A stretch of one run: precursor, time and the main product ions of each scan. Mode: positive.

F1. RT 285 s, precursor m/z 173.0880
High (> 30 %): 95.081	110.977	115.037	120.042	132.000	154.155

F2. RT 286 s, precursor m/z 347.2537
High (> 30 %): 133.067	158.049	163.062	165.052	179.118	227.007	256.265	275.122	284.063	287.196	288.136	297.082	314.061	317.211	321.247	340.184	344.300	345.303

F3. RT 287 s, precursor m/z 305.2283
High (> 30 %): 96.089	105.054	111.015	112.986	114.089	115.034	167.133	178.153	190.131	205.119	213.869	223.167	242.994	269.297	289.188	303.105	303.286 | Mid (10–30 %): 246.084

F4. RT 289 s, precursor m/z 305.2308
High (> 30 %): 79.984	113.058	115.030	116.104	150.061	150.101	155.091	179.007	205.110	206.120	212.036	225.170	244.097	244.981	245.077	289.144	289.185	297.766

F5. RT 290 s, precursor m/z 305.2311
High (> 30 %): 105.058	109.102	130.996	133.070	135.116	139.002	217.074	223.174	243.047	243.159	244.986	247.131	263.125	285.272	289.212	303.161	303.196	303.303

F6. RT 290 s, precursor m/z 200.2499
High (> 30 %): 81.870	114.097	123.116	155.107	156.106	161.012	170.079	173.116	182.963	183.136	198.105

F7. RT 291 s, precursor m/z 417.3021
High (> 30 %): 135.001	139.054	195.064	231.140	265.156	267.182	273.001	276.077	283.092	286.275	321.158	330.943	341.180	356.147	382.222	401.259	415.251	415.291

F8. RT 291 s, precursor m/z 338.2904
High (> 30 %): 151.128	180.881	191.016	230.916	243.016	244.999	258.948	263.006	277.150	282.262	297.100	302.181	317.304	320.224	323.212	323.262 | Mid (10–30 %): 284.134	336.367

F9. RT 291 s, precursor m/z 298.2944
High (> 30 %): 280.260	281.266 | Mid (10–30 %): 80.914	92.013	93.054	97.100	105.070	107.966	135.119	139.073	146.027	165.004	221.032	235.239	257.251	259.208	260.218	279.271

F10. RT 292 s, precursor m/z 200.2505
High (> 30 %): 113.968	114.089	118.044	130.157	144.990	149.012	155.105	158.978	182.956	183.983	198.122 | Mid (10–30 %): 128.949 | Low (≤ 10 %): 81.926

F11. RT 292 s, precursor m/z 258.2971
High (> 30 %): 121.115	130.996	159.064	162.095	165.129	176.111	177.949	178.195	213.090	223.171	226.116	253.305	255.228	256.100	256.268

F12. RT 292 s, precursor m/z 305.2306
High (> 30 %): 109.102	121.027	131.940	137.097	138.042	151.011	216.084	231.010	231.040	233.010	244.999	245.991	246.084	246.191	259.237	289.171	303.029	303.182

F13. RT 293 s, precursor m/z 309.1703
High (> 30 %): 97.963	117.088	125.092	128.065	143.959	147.046	147.082	150.056	189.071	203.083	213.058	229.084	233.089	251.160	255.096	263.109	265.121	265.250

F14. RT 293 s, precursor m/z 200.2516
High (> 30 %): 122.951	135.160	138.965	139.075	141.096	142.986	153.072	155.109	179.991

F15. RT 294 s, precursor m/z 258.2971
High (> 30 %): 139.005	181.031	184.115	226.121 | Mid (10–30 %): 208.180

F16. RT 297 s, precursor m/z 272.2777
High (> 30 %): 254.247 | Mid (10–30 %): 167.972	224.233	255.251 | Low (≤ 10 %): 101.054	130.082	160.135	163.143	170.999	184.169	208.829	208.852	235.902	236.086	236.237	255.282	272.281

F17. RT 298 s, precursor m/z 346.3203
High (> 30 %): 147.003	227.200	240.234	309.080 | Mid (10–30 %): 95.085	111.069	177.164	225.027	228.031	228.206	249.188	253.181	262.109	278.178	295.028	344.153	344.186	344.323

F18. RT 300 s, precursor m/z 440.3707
High (> 30 %): 76.901	123.085	134.119	183.093	227.133	285.145	307.190	319.192	321.187	323.244	328.966	350.167	381.203	381.234	395.252	402.139	406.236	435.243

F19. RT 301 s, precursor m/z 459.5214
High (> 30 %): 230.247 | Mid (10–30 %): 184.945	220.973	226.102	228.269	229.270	231.250	231.279	263.923	270.150	303.175	326.268	362.235	366.935	383.686	448.209	457.181	457.219

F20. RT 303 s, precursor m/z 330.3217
High (> 30 %): 107.089	111.115	170.855	189.994	192.949	194.112	200.088	221.056	231.751	237.111	252.267	282.161	294.278	295.272	296.298	303.085	311.151	311.224

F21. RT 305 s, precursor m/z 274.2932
High (> 30 %): 134.996	137.013	147.116	164.001	173.826	179.177	224.236	227.130	227.253	230.841	233.981	247.204	254.234	256.262	257.259	272.183	272.291 | Mid (10–30 %): 217.009

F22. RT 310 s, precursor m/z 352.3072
High (> 30 %): 142.117	158.963	187.997	191.032	191.101	256.004	257.110	257.219	273.162	284.976	290.961	321.080	332.306	335.254	336.166	350.063	350.130	350.327

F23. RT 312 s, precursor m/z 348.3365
High (> 30 %): 141.165	149.007	161.136	192.800	197.101	202.128	215.122	232.164	243.013	253.165	259.137	277.252	286.848	289.175	300.150	330.300	332.302	346.316

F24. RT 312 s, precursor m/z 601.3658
High (> 30 %): 146.092	161.134	280.166	397.238	417.321	454.276	507.023	558.647	565.313	567.558	582.317	584.096	589.799	593.367	593.857	595.157	598.328	598.731

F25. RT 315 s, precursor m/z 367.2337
High (> 30 %): 268.266	365.221 | Mid (10–30 %): 195.027	207.135	213.115	217.094	221.132	263.005	273.023	305.029	306.162	308.253	320.726	327.210	345.731	351.259	365.138	365.274

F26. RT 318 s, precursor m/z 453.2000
High (> 30 %): 119.080	149.093	149.136	164.802	232.986	277.945	337.737	369.204	393.306	393.336	405.699	406.449	409.230	421.180	434.256	441.657	451.222	451.258

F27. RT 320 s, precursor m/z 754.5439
High (> 30 %): 437.196	438.196 | Mid (10–30 %): 124.994	125.056	129.101	180.071	199.123	199.174	228.130	302.181	331.222	353.213	382.989	388.155	450.263	451.273	459.316	744.417

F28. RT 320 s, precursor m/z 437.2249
High (> 30 %): 124.083	135.084	145.012	149.056	151.099	259.128	348.668	353.183	353.699	371.248	374.226	383.675	395.150	409.214	410.406	414.043	435.221	435.277

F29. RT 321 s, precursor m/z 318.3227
High (> 30 %): 282.272	300.286	316.319 | Mid (10–30 %): 106.056	135.109	144.038	149.070	236.003	252.267	256.257	259.240	261.021	264.272	265.250	270.272	271.290	273.116	276.199

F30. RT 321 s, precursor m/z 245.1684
High (> 30 %): 131.000	160.130	219.169	229.216	243.078 | Mid (10–30 %): 190.774

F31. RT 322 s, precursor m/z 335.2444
High (> 30 %): 148.069	158.968	208.070	227.166	228.109	240.006	242.005	244.022	244.868	244.990	262.992	274.034	276.051	289.208	291.018	318.919	333.130	333.228

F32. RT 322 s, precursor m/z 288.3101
High (> 30 %): 270.280	271.282 | Mid (10–30 %): 105.025	106.082	133.068	141.158	156.133	159.081	160.130	190.057	205.056	227.202	227.259	229.030	255.139	268.267	270.062	272.281

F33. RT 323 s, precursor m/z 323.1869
High (> 30 %): 105.068	112.992	193.087	285.276	321.201 | Mid (10–30 %): 103.949	125.023	161.058	168.199	177.087	184.083	229.117	259.161	261.182	263.157	275.221	282.138	283.262

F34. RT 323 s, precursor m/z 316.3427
High (> 30 %): 137.045	139.045	187.051	193.999	196.970	229.141	229.201	255.937	269.249	269.271	278.227	280.263	281.210	282.210	282.279	298.965	300.283	314.321

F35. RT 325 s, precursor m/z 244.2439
High (> 30 %): 78.908	89.961	107.962	109.029	134.961	143.110	159.048	171.027	179.172	183.172	197.187	197.210	203.063	225.185	227.197	228.196	242.265	242.276

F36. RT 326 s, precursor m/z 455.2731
High (> 30 %): 219.172	225.803	237.123	273.043	276.093	351.180	357.677	362.015	365.132	393.706	397.280	398.292	399.250	414.994	430.448	437.354	453.256	453.288

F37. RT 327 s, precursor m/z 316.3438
High (> 30 %): 119.086	123.078	134.059	153.028	155.100	162.057	193.159	194.170	217.980	219.204	226.126	245.071	263.241	269.267	282.288	301.213	303.150	314.326

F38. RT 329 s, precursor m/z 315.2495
High (> 30 %): 97.984	132.011	135.114	144.083	144.930	149.056	163.018	181.095	214.093	245.797	255.222	256.229	268.267	271.103	280.262	288.150	297.261	313.319

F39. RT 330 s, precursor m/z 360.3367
High (> 30 %): 132.102	157.117	179.036	195.169	200.978	220.021	239.169	251.054	255.231	256.229	287.158	305.104	309.276	321.172	322.139	342.361	343.242	358.234

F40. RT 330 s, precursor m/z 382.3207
High (> 30 %): 149.124	259.224	348.148	350.323	364.211	365.227	380.272 | Mid (10–30 %): 151.074	165.121	191.139	263.257	289.208	333.174	339.106	366.223	367.259	380.213

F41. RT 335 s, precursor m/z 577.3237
High (> 30 %): 176.106	289.148	311.123	312.125	346.146	553.963	577.324 | Mid (10–30 %): 168.107	221.133	293.138	295.261	298.164	405.210	434.658	442.246	543.348	575.260	575.365

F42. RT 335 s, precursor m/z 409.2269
High (> 30 %): 122.971	138.017	163.151	171.116	237.102	241.013	251.131	311.118	320.261	369.017	369.085	371.030	375.247	390.232	397.722	407.178	407.242	407.316

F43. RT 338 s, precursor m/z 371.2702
High (> 30 %): 255.230 | Mid (10–30 %): 150.005	153.122	219.214	227.083	242.151	268.257	277.216	291.080	296.233	300.157	310.299	321.372	321.786	327.149	335.226	351.282	369.265

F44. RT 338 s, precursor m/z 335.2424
High (> 30 %): 144.129	150.999	157.976	160.117	193.024	237.200	252.764	262.142	273.119	276.881	283.718	289.144	293.124	315.227	317.134	317.215	329.851	333.201

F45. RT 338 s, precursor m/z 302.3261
High (> 30 %): 254.281	284.291	285.293 | Mid (10–30 %): 91.055	97.098	109.098	137.127	165.898	166.991	179.964	229.033	241.288	244.984	255.155	266.286	282.282	283.279	286.295

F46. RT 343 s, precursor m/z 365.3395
High (> 30 %): 99.978	119.087	196.099	197.079	209.123	209.151	216.022	242.876	244.984	264.991	268.127	285.273	288.144	295.104	305.136	325.140	349.230	363.247

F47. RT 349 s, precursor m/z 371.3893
High (> 30 %): 282.277	283.283 | Mid (10–30 %): 100.936	133.114	139.891	154.084	226.094	228.205	235.108	254.069	255.237	268.262	271.192	297.237	313.181	326.344	351.260	369.264

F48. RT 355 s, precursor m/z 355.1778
High (> 30 %): 296.290	313.181 | Mid (10–30 %): 141.070	159.009	163.113	263.161	269.245	275.899	297.197	297.295	314.179	315.164	331.190	333.199	339.353	351.700	353.260	353.298

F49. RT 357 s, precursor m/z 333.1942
High (> 30 %): 253.211 | Mid (10–30 %): 165.808	237.212	242.982	243.140	254.215	255.055	255.221	293.093	294.195	312.712	316.213	317.219	331.077	331.200	331.309	331.342 | Low (≤ 10 %): 206.132

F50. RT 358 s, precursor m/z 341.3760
High (> 30 %): 93.066	151.043	164.149	253.232	259.137	261.191	279.197	281.109	281.176	287.205	296.294	297.292	305.149	305.963	322.172	339.172	339.252	339.333

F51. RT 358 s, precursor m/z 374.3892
High (> 30 %): 163.058	253.211 | Mid (10–30 %): 127.041	199.008	265.753	268.303	297.257	304.680	311.302	312.319	325.671	334.187	335.156	336.317	354.313	358.212	365.195	372.343

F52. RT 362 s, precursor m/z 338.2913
High (> 30 %): 115.052	135.079	153.023	165.086	175.117	177.105	186.187	210.859	219.847	245.121	262.993	277.150	280.163	291.188	296.284	323.155	323.241	336.173

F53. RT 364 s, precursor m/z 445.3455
High (> 30 %): 135.088	255.278	289.137	305.282	306.211	319.192	322.315	344.289	355.257	371.279	384.202	400.707	401.118	407.705	424.175	429.298	442.372	443.347

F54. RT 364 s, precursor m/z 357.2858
High (> 30 %): 149.126	163.069	235.276	247.244	269.193	294.276	296.293	299.164	300.159	300.182	310.152	311.169	314.185	324.276	338.343	355.151	355.209	355.361

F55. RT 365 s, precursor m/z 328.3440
High (> 30 %): 310.310 | Mid (10–30 %): 280.297	326.282	326.340 | Low (≤ 10 %): 123.114	173.084	217.197	222.229	239.230	249.125	267.166	289.151	297.137	298.140	305.769	311.308	313.187	326.326

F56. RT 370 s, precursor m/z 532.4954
High (> 30 %): 133.083	155.098	177.105	188.098	266.253	276.137	338.339	351.122	354.066	382.369	386.111	426.165	426.396	443.101	497.319	529.264	529.356	529.557

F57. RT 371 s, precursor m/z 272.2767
High (> 30 %): 93.073	97.975	142.121	153.124	158.956	193.203	207.201	211.165	213.028	215.814	217.194	226.231	255.231	256.238	270.325 | Mid (10–30 %): 93.018

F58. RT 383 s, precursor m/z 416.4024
High (> 30 %): 297.278	414.353 | Mid (10–30 %): 119.013	161.106	233.150	282.151	293.052	297.319	298.282	299.275	322.254	333.139	340.206	351.145	370.202	388.190	414.283	414.415

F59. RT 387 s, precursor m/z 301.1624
High (> 30 %): 125.983	168.925	190.230	211.208	228.028	229.090	232.194	234.209	245.078	245.969	251.730	262.103	268.276	281.240	282.279	283.229	298.800	299.172

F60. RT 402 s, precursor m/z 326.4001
High (> 30 %): 83.940	112.956	123.112	147.097	161.096	186.233	189.120	193.162	228.019	245.227	285.266	311.299 | Mid (10–30 %): 148.947	184.791	301.829	321.665 | Low (≤ 10 %): 301.773

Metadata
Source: Homo sapiens
Mass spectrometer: maXis
Study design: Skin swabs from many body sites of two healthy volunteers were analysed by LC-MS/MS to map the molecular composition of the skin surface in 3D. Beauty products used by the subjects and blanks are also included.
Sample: method: electrospray ionization (positive), C18 reverse phase, maXis Impact; material: skin swab; extract: ethanol-water (1:1); clinical group: healthy
Study: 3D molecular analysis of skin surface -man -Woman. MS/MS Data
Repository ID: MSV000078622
